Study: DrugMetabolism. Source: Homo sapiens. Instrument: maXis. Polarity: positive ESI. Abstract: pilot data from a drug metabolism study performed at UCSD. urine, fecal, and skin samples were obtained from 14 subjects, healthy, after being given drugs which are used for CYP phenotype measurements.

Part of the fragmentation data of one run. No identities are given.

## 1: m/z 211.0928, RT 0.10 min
major: [149.0582]
moderate: [105.0297]
minor: [84.9623,145.0683,150.0577,164.1103,168.9698,186.9844,192.9467,197.0102,207.1452]

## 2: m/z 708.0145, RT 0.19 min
major: [705.9844,708.0075]
moderate: [214.9143,344.8632,364.9254,462.8885,556.8666,590.8466,602.0315]
minor: [232.9284,458.8571,460.8871,511.8540,582.0227,589.8408,592.8494,645.0106,689.9949]

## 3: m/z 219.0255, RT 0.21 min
major: [219.0258]
moderate: [191.0363,200.0429]
minor: [119.0202,125.0153,130.0820,146.0195,146.9942,161.0286,162.0029,166.0140,168.0018,177.0089,182.0352,189.9969,207.0243,209.0480,217.0983]

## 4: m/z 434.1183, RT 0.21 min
major: [353.0923]
moderate: [264.0760,272.0664,365.1030,434.1185]
minor: [85.0260,145.0452,191.0395,200.0480,234.0658,251.0394,263.0580,279.0378,281.0730,290.0739,345.1051,354.0927,407.1019]

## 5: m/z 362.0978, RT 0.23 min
major: [203.0509,273.0804]
moderate: [127.0370,145.0482,163.0565,185.0417,192.0548,200.0443,263.0604,272.0630,281.0697]
minor: [85.0221,183.0486,191.0378,201.0580,264.0698,293.0719,362.0963]

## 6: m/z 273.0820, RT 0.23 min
major: [113.0678,127.0362,183.0478,203.0392]
moderate: [85.0235,143.0180,145.0101,145.0459,155.0161,173.0340,185.0295,191.0426,192.0532,200.0450,233.0534,245.0527,263.0618,264.0743]

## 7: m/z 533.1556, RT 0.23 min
major: [273.0813,354.1075,362.0972]
moderate: [191.0375,264.0768,272.0658,281.0703,353.0922,355.1106,443.1216]
minor: [145.0483,163.0580,183.0473,200.0425,245.0535,263.0612,274.0844,363.1004]

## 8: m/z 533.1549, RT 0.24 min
major: [354.1077,362.0966]
moderate: [272.0659,273.0810,281.0692,353.0929,355.1107]
minor: [85.0271,127.0361,145.0460,191.0387,192.0549,200.0412,264.0739,363.1032,365.0959,425.1114,443.1274]

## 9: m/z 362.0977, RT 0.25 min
major: [145.0467,203.0524,281.0711]
moderate: [127.0355,163.0580,182.0795,183.0491,185.0416,191.0376,192.0540,200.0426,272.0676,273.0822]
minor: [209.0485,233.0448,255.0681,261.0265,279.0362]

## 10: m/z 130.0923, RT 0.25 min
major: [112.0835,130.0918]
minor: [84.0394,84.0756,85.0433,113.0853]

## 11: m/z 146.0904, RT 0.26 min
major: [146.0898]
minor: [81.0229,85.0237,86.0538,87.0263,87.0408,91.0261,97.0273,102.0498,109.0264,121.9630,123.0080,127.0372,128.0373,128.0749,129.0632,130.0426,137.0181]

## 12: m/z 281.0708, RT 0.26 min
major: [200.0434]
moderate: [158.9934,170.0345,177.0046,191.0381,192.0524,209.0515,219.0190,264.1049,279.0415]
minor: [119.0427,129.0444,155.0253,174.9695,182.0297,183.0519,186.9692,264.0625]

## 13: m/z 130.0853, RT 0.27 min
major: [112.0834]
moderate: [84.0406,84.0747]
minor: [74.9684,85.0267,101.0200,107.0841,109.0499,113.0791]

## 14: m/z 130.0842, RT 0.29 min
major: [112.0824]
moderate: [84.0765]
minor: [84.0400,88.0715,102.0515,111.0404,113.0488,113.0788,113.1013]

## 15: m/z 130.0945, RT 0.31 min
major: [84.0403,112.0825,130.0937]
moderate: [128.0205]
minor: [81.0663,83.0014,84.0770,85.0267,92.0086,96.0140,98.0086,101.0122,102.0503,104.0142,104.9826,116.0162,119.0130,119.9905]

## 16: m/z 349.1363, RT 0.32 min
major: [175.1175,349.1368]
moderate: [347.0934]
minor: [129.0497,130.0469,136.0658,137.0677,176.1223,187.0896,192.0242,206.0429,236.0510,242.9782,244.0824,260.1468,265.0302,327.0630,329.0986]

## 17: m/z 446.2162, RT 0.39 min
major: [132.0992]
moderate: [86.0916,113.0723]
minor: [101.0620,133.1036,149.0582,218.9797,233.0753,234.0796,241.1247,241.9929,254.0878,273.1652,348.1070,352.0808,355.1137,366.1185,401.0585]

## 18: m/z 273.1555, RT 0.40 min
major: [273.1577]
moderate: [175.1173]
minor: [118.9402,176.1157,188.9880,194.0638,194.1228,195.0502,197.0471,205.9455,205.9824,226.9774,229.1352,235.0251,239.1090,249.0209,255.1355,255.9691]

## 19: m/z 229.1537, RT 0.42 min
major: [229.1548]
moderate: [142.0859]
minor: [89.9371,105.0330,113.0008,124.0771,132.0598,143.0830,149.0294,153.0879,157.9858,159.9646,163.9376,169.0469,187.0090,206.0514,206.9527,211.0902]

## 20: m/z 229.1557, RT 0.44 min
major: [229.1542]
minor: [89.0548,134.0215,137.0553,138.0289,142.0253,142.0808,149.0588,163.9382,171.0634,178.0560,184.0605,185.0724,186.9721,195.0479,209.0848,212.1216,215.0186]

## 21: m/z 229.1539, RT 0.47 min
major: [229.1557]
moderate: [149.0574,184.0575]
minor: [105.0328,113.9565,131.9689,135.0777,137.0603,148.9713,166.0468,166.0842,167.9583,170.0921,204.9609,206.9567,211.0627,211.0980,224.9494]

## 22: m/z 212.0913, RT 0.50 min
major: [149.0567,212.0940]
moderate: [105.0298,126.0497]
minor: [88.9632,89.0554,105.0455,128.9422,135.8927,146.9704,150.0619,154.9996,157.0248,168.0309,189.9563,190.9967,200.0017,205.0194]

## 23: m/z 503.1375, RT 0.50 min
major: [503.1381]
moderate: [341.0835]
minor: [179.0380,185.0326,193.0043,216.0202,233.0819,249.0573,285.1017,291.1231,312.0610,315.0390,342.0810,358.1111,367.0230,386.9277,460.7258,472.2852]

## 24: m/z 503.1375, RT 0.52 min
major: [503.1375]
moderate: [341.0844]
minor: [154.9977,177.0112,213.0445,248.9930,255.0204,270.9388,272.9859,289.0842,303.1422,325.1139,340.0753,345.0656,352.0544,375.0568,387.0500,402.9967]

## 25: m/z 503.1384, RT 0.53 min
major: [503.1398]
moderate: [341.0873]
minor: [163.0550,177.0134,195.0967,211.0173,260.0460,260.0695,268.8866,289.0587,309.0314,337.1102,340.0810,341.1259,342.0876,349.0668,355.0984,387.0526]

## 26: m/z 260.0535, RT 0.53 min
major: [111.9569,163.0703,173.0109,191.0210,233.9845,260.0528]
moderate: [117.0478,127.0816,149.0578,160.0406,161.0141,163.0276,163.1084,190.9966,200.9912,230.8690,231.0470,237.0301]

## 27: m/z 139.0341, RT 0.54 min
major: [139.0361]
minor: [95.0609,97.0597,98.9735,111.0377,122.0464]

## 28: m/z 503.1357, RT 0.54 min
major: [503.1402]
moderate: [341.0877]
minor: [163.0564,175.9702,185.0435,209.0807,234.0680,245.0578,286.9551,309.0775,311.0628,342.0923,347.0902,389.0712,390.9303,406.0586,422.9657,429.0638]

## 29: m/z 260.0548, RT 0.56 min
major: [155.0040,219.0198]
moderate: [90.9434,99.0432,116.9188,127.0722,145.0470,151.0690,158.9943,160.0178,170.9115,190.9552,191.0232,197.0378,217.0135,221.0375,236.8863,236.9532]

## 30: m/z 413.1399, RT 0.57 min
major: [413.1410]
minor: [116.9224,139.0372,142.9744,161.9937,195.0281,241.0969,250.9795,251.0863,253.1066,260.0504,265.0366,307.9353,332.9809,357.0973,395.1273,396.0837,411.2546]

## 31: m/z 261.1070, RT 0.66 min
major: [261.1109]
moderate: [185.0335]
minor: [102.9686,127.0376,145.0440,167.0382,190.9926,196.0499,200.7829,201.0367,201.1700,215.9039,215.9227,215.9953,233.9809,237.9415,243.0206]

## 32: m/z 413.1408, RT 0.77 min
major: [413.1425]
moderate: [283.0213]
minor: [207.0191,211.0559,223.8928,228.9747,251.1020,267.0500,267.1601,273.9464,294.1056,309.0197,314.0844,329.1408,345.0939,355.9249,360.9874,378.0460]

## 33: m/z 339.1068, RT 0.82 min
major: [337.1058]
minor: [173.0073,211.0796,339.1087]

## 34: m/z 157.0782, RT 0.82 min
major: [125.0000,125.9567]
moderate: [95.0414,97.0542,99.0377,106.9868,113.0404,130.9839,135.9432,139.0101,153.9572,155.0863]

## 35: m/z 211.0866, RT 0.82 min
major: [149.0571]
moderate: [105.0317]
minor: [113.0171,115.0736,123.0400,127.1073,145.0134,149.0307,150.0553,150.9883,153.0867,167.0684,181.0681,182.9745,193.0808,205.1399,209.0968]

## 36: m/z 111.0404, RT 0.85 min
major: [111.0406]
moderate: [96.0049]
minor: [77.9955,83.0452,84.0159,93.0172]

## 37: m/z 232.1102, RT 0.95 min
major: [149.0553,187.0257,215.0882,232.1109]
moderate: [151.0749,155.0661,204.0585,218.9940]

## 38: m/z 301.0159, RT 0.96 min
major: [221.0591]
moderate: [186.0881,223.0565,301.0131]
minor: [121.0980,131.1259,157.0830,167.0678,179.9698,185.0794,187.0954,204.0283,220.0594,222.0576,224.0422,244.0912,285.9006,297.7361]

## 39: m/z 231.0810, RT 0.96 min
major: [188.1180,231.0830]
moderate: [131.9719,165.9629,167.0423,191.9648,199.9584,221.0600]
minor: [148.0118,149.0152,205.0397,209.9845]

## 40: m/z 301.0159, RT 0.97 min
major: [221.0580]
moderate: [157.0812,186.0876,222.0614,223.0542]
minor: [108.0677,126.0506,169.0645,185.0838,187.0910,188.0955,205.0282,219.0443,231.0549,239.1660,254.0730,299.1480,301.0178]

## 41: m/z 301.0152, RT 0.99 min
major: [221.0578]
moderate: [157.0831,186.0885]
minor: [109.0673,135.9478,157.0517,177.0276,185.0801,187.0028,191.0546,194.0617,204.0265,220.0323,222.0622,223.0574,240.1046,285.0032,301.0168]

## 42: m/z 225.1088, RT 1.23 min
major: [225.1081]
minor: [127.1160,130.9594,140.0433,141.9592,142.9799,156.9651,159.9635,160.9871,162.0875,195.9640,207.0973,209.1494,210.1244]

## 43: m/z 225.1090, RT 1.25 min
major: [225.1086]
minor: [139.0748,140.0695,149.9804,151.1213,163.9401,166.0865,167.0656,167.1121,169.9531,172.9351,184.9686,195.0532,198.0310,206.0876,208.1477]

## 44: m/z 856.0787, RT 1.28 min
major: [233.0760,235.0567,644.0119]
moderate: [236.0620]
minor: [338.1196,432.9035,447.0419,454.2848,534.9196,605.0526,615.9037,622.7606,646.9749,658.0317,672.6786,688.9029,742.8399,823.4244]

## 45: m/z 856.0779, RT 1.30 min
major: [235.0571,644.0123]
moderate: [233.0761]
minor: [153.0525,234.0760,236.0612,243.0163,428.3655,435.0216,512.8798,535.2495,552.3326,595.9002,614.9794,620.4943,627.1665,645.0108,700.1869]

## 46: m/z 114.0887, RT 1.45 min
major: [114.0881]
minor: [90.9434,97.0607]

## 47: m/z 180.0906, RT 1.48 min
major: [171.0850]
moderate: [180.0903]
minor: [86.0640,124.0386,125.0908,130.9696,132.9654,137.9828,141.0233,143.1065,162.0784,172.0890,173.0835]

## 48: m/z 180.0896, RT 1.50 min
major: [171.0833,180.0893]
minor: [107.0809,125.0946,134.0496,143.1102,144.0552,150.9461,155.9727,157.0364,158.9651,162.0537,162.0812,166.0580,170.8695,172.0810,173.0643,173.0843]

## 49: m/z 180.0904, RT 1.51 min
major: [171.0856,180.0897]
minor: [97.0980,118.0404,125.0932,133.0156,144.0584,144.1057,145.0520,146.0077,157.9710,159.0295,162.0806,168.0343,168.0854,170.9319,173.0495,173.0808]

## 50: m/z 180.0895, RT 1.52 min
major: [171.0846,180.0891]
minor: [84.9520,118.0424,118.9405,134.9940,143.1047,151.0686,155.0056,155.0386,160.9585,162.0779,168.0885,173.0575,173.9265]

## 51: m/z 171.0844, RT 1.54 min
major: [171.0828]
moderate: [162.0780]
minor: [83.0813,107.0906,108.9240,119.0906,125.0847,134.0053,135.0757,140.9829,143.1037,151.0664,152.0733,153.0860,154.1202,154.9458,169.0757]

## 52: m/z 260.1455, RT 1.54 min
major: [171.0822,180.0882]
moderate: [143.1014]
minor: [97.0973,125.0922,126.0958,129.9810,131.9517,143.1257,145.0031,171.9861,181.0909,188.9826,199.1003,231.0341,235.0825,236.0926,243.0335]

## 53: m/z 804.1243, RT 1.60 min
major: [183.0986]
moderate: [644.0138]
minor: [125.0898,179.0565,182.0835,184.1020,185.1041,403.0539,416.9664,431.9746,462.9352,561.9646,618.3457,621.6810,630.1231,632.8891,645.0158,712.9463]

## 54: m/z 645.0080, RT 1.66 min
major: [645.0082]
moderate: [327.8607,329.2245,336.1432,337.1025,387.0120,389.1284,412.8293,427.0039,429.0987,441.5195,454.0637,477.1200,516.8564,539.8315,574.9077,583.8510,587.4692]

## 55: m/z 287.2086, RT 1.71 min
major: [287.2076]
moderate: [130.0933,182.1528]
minor: [116.9152,139.0363,163.0749,167.1114,184.1708,196.0399,209.9472,214.0432,228.1574,229.9136,242.0133,252.1730,255.1961,261.0625,267.0615]

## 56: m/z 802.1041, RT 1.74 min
major: [181.0845]
moderate: [183.0993,644.0042]
minor: [177.0261,182.0910,217.0291,253.1046,337.1069,386.4380,443.1207,456.7758,505.0241,542.9599,560.7890,570.9901,633.9277,645.0056,692.5221]

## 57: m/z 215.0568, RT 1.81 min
major: [215.0565]
minor: [85.0180,110.9730,149.0554,151.0434,152.0746,161.0110,167.0692,169.0764,176.0016,181.0861,185.0458,194.0189,196.0714,196.0985]

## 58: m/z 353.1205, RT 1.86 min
major: [353.1220]
minor: [155.0661,191.0333,191.0725,194.9753,200.8863,219.0557,223.0976,225.1090,229.0297,233.0767,247.0847,261.0694,284.0546,310.0294,328.9865,329.2000,351.2184]

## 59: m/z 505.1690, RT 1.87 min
major: [505.1687]
minor: [149.0650,175.0358,178.0406,195.0639,257.0639,267.1539,280.2297,281.1866,307.0801,324.0006,331.1494,339.9627,388.8403,390.0410,404.0170,460.9113,490.1357]

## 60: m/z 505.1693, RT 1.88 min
major: [505.1637]
moderate: [337.1044]
minor: [117.0508,137.0761,191.0282,193.0763,215.0632,239.0723,269.1001,311.2568,323.0107,339.9888,343.1068,348.6620,373.0305,427.9498,456.1666,476.8819]

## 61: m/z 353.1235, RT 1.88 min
major: [353.1216]
moderate: [195.0651]
minor: [154.9733,181.0576,189.0632,209.0832,237.0897,252.0444,255.0770,261.0330,277.0709,279.0494,287.1263,311.9911,326.8831,348.8590,349.2564,351.2070]

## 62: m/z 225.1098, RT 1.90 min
major: [225.1075]
minor: [99.0404,115.0414,128.9434,138.0282,141.9566,152.1136,184.1323,192.1319,201.0431,205.9209,213.0406,217.0154]

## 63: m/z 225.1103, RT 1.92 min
major: [225.1117]
minor: [86.9701,106.0331,141.9477,152.0356,183.0664,193.0391,204.9637,207.0543,207.0928]

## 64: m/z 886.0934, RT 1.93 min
major: [265.0676]
moderate: [644.0049]
minor: [195.0717,261.1080,265.1392,266.0761,266.1600,303.1093,401.0990,519.0633,521.0372,525.0557,535.8893,562.3788,607.1720,722.5441,775.5060,836.2561]

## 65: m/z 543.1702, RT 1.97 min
major: [337.1051,543.1684]
moderate: [303.0823,338.1071]
minor: [151.0398,157.0812,226.1256,236.9828,273.0292,304.0898,313.9675,329.0816,340.1103,399.1233,435.1387,465.0702,483.1532,487.1837]

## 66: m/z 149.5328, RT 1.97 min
major: [105.0301,106.0705,109.0337,117.0357,131.9995]
moderate: [105.9603,126.0421,134.9645,139.9785,147.0273]

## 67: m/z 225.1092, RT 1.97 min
major: [225.1075]
minor: [79.0460,82.0684,95.0457,149.0252,151.0939,153.1199,156.9804,162.0537,162.1324,167.0274,179.0656,179.9468,184.9755,190.1090,191.1307,202.9723,207.0837]

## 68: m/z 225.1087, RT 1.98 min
major: [225.1097]
minor: [161.9284,181.0904,181.2258,191.1595,198.1336,199.9734,200.9544,200.9774,207.1006,215.0489]

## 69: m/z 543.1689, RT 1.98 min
major: [543.1710]
moderate: [303.0836,337.1066]
minor: [163.0332,225.1076,303.1423,307.8940,313.9983,328.9955,329.0809,338.0858,376.1335,400.1486,426.1090,475.5799,481.1708,517.5986,541.1995]

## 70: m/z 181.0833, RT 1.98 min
major: [181.0826]
minor: [99.0441,107.0884,108.9547,113.9562,123.0780,124.0787,125.0615,133.0273,136.0819,147.0247,152.9386,159.9679,165.0502,165.0879,170.9674,171.9751]

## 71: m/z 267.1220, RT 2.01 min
major: [267.1213]
minor: [112.9841,164.8930,183.0424,191.0654,199.0909,202.0596,209.0393,209.1109,215.0655,224.8991,227.0323,228.0095,249.0370,251.0456,265.1471]

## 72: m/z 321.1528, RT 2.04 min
major: [321.1519]
moderate: [303.1393]
minor: [83.0400,177.0916,188.0544,189.0485,205.0106,207.0561,214.0692,249.0434,256.9149,261.0705,261.1115,266.9550,273.0852,302.9249,304.1476,319.2005]

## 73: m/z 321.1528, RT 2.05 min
major: [321.1523]
moderate: [303.1402]
minor: [79.0494,95.0822,99.0403,161.0180,173.0593,177.0905,184.0848,196.0652,222.0764,237.0470,256.2875,259.1378,270.0813,291.1371,304.1366,319.1836]

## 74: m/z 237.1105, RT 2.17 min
major: [237.1091]
minor: [135.0778,137.0511,169.0349,174.0576,177.0853,180.0378,195.9177,208.0338,211.0922,213.9167,219.1392,232.9483]
